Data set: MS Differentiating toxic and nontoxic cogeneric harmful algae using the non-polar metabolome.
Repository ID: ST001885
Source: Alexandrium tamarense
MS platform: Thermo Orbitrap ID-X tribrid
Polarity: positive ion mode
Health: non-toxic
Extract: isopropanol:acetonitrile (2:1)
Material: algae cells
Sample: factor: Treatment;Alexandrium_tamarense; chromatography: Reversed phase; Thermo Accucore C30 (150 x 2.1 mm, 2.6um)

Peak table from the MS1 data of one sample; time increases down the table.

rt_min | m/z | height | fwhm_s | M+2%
2.75 | 626.429 | 6.5e5 | 4 | -
2.75 | 782.485 | 5.2e5 | 4 | -
2.75 | 838.581 | 4.2e5 | 3 | -
2.76 | 732.541 | 1.2e6 | 3 | -
2.76 | 1151.798 | 1.0e6 | 4 | -
2.76 | 904.524 | 9.6e5 | 5 | -
2.76 | 680.531 | 5.6e5 | 5 | -
2.76 | 694.466 | 4.7e5 | 2 | -
2.76 | 1036.772 | 4.1e5 | 3 | -
2.77 | 760.500 | 1.6e6 | 4 | -
2.77 | 1715.034 | 9.6e5 | 2 | 70
2.77 | 740.487 | 6.7e5 | 4 | -
2.77 | 1539.970 | 6.7e5 | 3 | -
2.77 | 768.542 | 5.9e5 | 6 | -
2.77 | 566.463 | 4.1e5 | 3 | -
2.77 | 804.493 | 4.1e5 | 4 | -
2.78 | 587.410 | 7.2e5 | 3 | -
2.79 | 854.578 | 2.4e6 | 4 | 15
2.79 | 804.562 | 1.8e6 | 3 | -
2.79 | 868.593 | 1.8e6 | 4 | -
2.79 | 749.462 | 9.7e5 | 4 | -
2.79 | 810.515 | 6.7e5 | 4 | -
2.79 | 622.447 | 5.4e5 | 5 | -
2.79 | 1850.902 | 5.0e5 | 4 | -
2.79 | 857.610 | 4.9e5 | 6 | -
2.79 | 790.785 | 3.9e5 | 4 | -
2.80 | 767.473 | 2.5e6 | 4 | -
2.80 | 1741.049 | 1.9e6 | 3 | 90
2.80 | 811.511 | 1.8e6 | 4 | -
2.80 | 173.449 | 1.5e6 | 4 | -
2.80 | 853.623 | 7.0e5 | 3 | -
2.80 | 798.587 | 6.4e5 | 6 | -
2.80 | 956.682 | 5.5e5 | 6 | -
2.80 | 791.544 | 5.0e5 | 3 | -
2.80 | 257.190 | 5.0e5 | 3 | -
2.80 | 239.180 | 4.8e5 | 3 | -
2.81 | 810.496 | 1.4e6 | 5 | 29
2.81 | 728.567 | 6.4e5 | 3 | -
2.81 | 866.562 | 6.3e5 | 3 | -
2.81 | 1004.682 | 6.0e5 | 5 | -
2.81 | 864.575 | 5.8e5 | 4 | -
2.81 | 889.536 | 5.1e5 | 6 | -
2.81 | 786.551 | 3.5e6 | 2 | -
2.81 | 950.584 | 2.7e6 | 7 | 24
2.81 | 886.583 | 2.7e6 | 6 | 17
2.81 | 805.429 | 9.2e5 | 5 | -
2.81 | 754.477 | 7.5e5 | 3 | -
2.81 | 852.620 | 7.5e5 | 4 | -
2.81 | 902.599 | 6.0e5 | 9 | -
2.81 | 979.539 | 5.9e5 | 4 | -
2.81 | 955.542 | 5.3e5 | 2 | -
2.81 | 972.713 | 5.3e5 | 3 | -
2.81 | 809.500 | 4.9e5 | 5 | -
2.82 | 416.373 | 2.1e6 | 3 | -
2.82 | 436.342 | 1.2e6 | 3 | -
2.82 | 850.583 | 1.2e6 | 4 | -
2.82 | 904.693 | 8.4e5 | 3 | -
2.82 | 478.389 | 7.2e5 | 2 | -
2.82 | 848.615 | 6.0e5 | 3 | -
2.82 | 636.505 | 5.7e5 | 3 | -
2.82 | 986.583 | 4.3e5 | 2 | -
2.83 | 934.641 | 1.8e6 | 4 | -
2.83 | 360.326 | 1.6e6 | 3 | -
2.83 | 1006.698 | 1.4e6 | 4 | 26
2.83 | 946.641 | 8.1e5 | 3 | -
2.83 | 956.545 | 5.3e5 | 2 | -
2.83 | 367.336 | 4.8e5 | 2 | -
2.84 | 874.640 | 3.0e6 | 3 | -
2.84 | 700.536 | 1.9e6 | 4 | -
2.84 | 1744.064 | 9.2e5 | 6 | -
2.84 | 734.557 | 8.9e5 | 3 | -
2.84 | 704.510 | 4.1e5 | 3 | -
2.85 | 940.651 | 2.1e6 | 4 | 25
2.85 | 770.557 | 1.7e6 | 4 | -
2.85 | 550.468 | 8.1e5 | 3 | -
2.85 | 706.526 | 7.9e5 | 3 | -
2.85 | 860.667 | 6.9e5 | 3 | -
2.85 | 898.641 | 5.9e5 | 3 | -
2.85 | 1544.000 | 5.9e5 | 2 | -
2.85 | 998.693 | 5.9e5 | 3 | -
2.85 | 800.531 | 5.6e5 | 6 | -
2.86 | 904.724 | 7.8e5 | 4 | -
2.86 | 902.614 | 7.7e5 | 10 | -
2.86 | 784.573 | 6.7e5 | 4 | -
2.86 | 712.515 | 4.3e5 | 7 | -
2.86 | 868.650 | 4.2e5 | 2 | -
2.87 | 750.552 | 3.4e6 | 4 | 12
2.87 | 173.448 | 1.3e6 | 6 | -
2.87 | 589.425 | 7.5e5 | 4 | -
2.87 | 822.528 | 7.1e5 | 6 | -
2.87 | 817.556 | 6.1e5 | 6 | -
2.87 | 1060.694 | 5.7e5 | 4 | -
2.87 | 1046.678 | 5.5e5 | 5 | -
2.87 | 590.429 | 5.0e5 | 3 | -
2.87 | 335.258 | 4.3e5 | 3 | -
2.87 | 835.613 | 4.2e5 | 3 | -
2.88 | 769.489 | 3.1e6 | 4 | 15
2.88 | 856.594 | 2.9e6 | 4 | 9
2.88 | 1935.165 | 2.8e6 | 4 | 98
2.88 | 340.357 | 2.5e6 | 5 | -
